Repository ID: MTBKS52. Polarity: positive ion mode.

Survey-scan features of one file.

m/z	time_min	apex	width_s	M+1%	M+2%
644.811	0.72	1.0e2	4	-	-
151.037	0.73	1.4e2	5	-	-
112.973	0.73	9.7e1	4	-	-
542.690	0.78	6.7e2	3	-	-
458.740	0.78	5.5e2	3	-	-
544.690	0.78	3.7e2	3	-	-
274.863	0.78	2.4e2	3	-	-
526.717	0.78	2.3e2	3	-	-
528.712	0.78	1.3e2	2	-	-
290.832	0.79	2.5e3	3	-	-
292.834	0.79	8.5e2	3	-	-
716.555	0.79	3.7e2	3	-	-
802.506	0.79	1.8e2	2	-	-
364.774	0.79	1.3e2	2	-	-
206.876	0.79	1.6e3	3	-	-
122.925	0.79	1.1e3	3	-	-
208.880	0.79	5.5e2	3	-	-
548.654	0.79	2.6e2	2	-	-
124.925	0.79	2.1e2	3	-	-
722.514	0.79	2.0e2	3	-	-
550.652	0.79	1.6e2	2	-	-
448.719	0.80	1.7e2	2	-	-
204.867	0.82	3.0e2	2	-	-
185.030	0.83	6.3e2	2	-	-
171.016	0.83	2.2e2	3	-	-
222.024	0.83	1.8e2	3	-	-
166.914	0.83	9.7e1	3	-	-
174.892	0.84	2.2e2	5	-	-
446.732	0.84	1.4e2	3	-	-
296.054	0.84	1.2e2	3	-	-
105.114	0.84	9.3e1	3	-	-
258.102	0.85	1.7e2	3	-	-
102.058	0.85	1.7e2	3	-	-
147.076	0.86	3.3e2	4	-	-
104.074	0.86	1.8e2	2	-	-
148.059	0.87	5.1e2	7	11	-
219.020	0.87	2.7e2	6	-	-
455.085	0.89	1.3e3	3	-	-
138.054	0.89	3.5e2	3	-	-
457.086	0.89	1.8e2	2	-	-
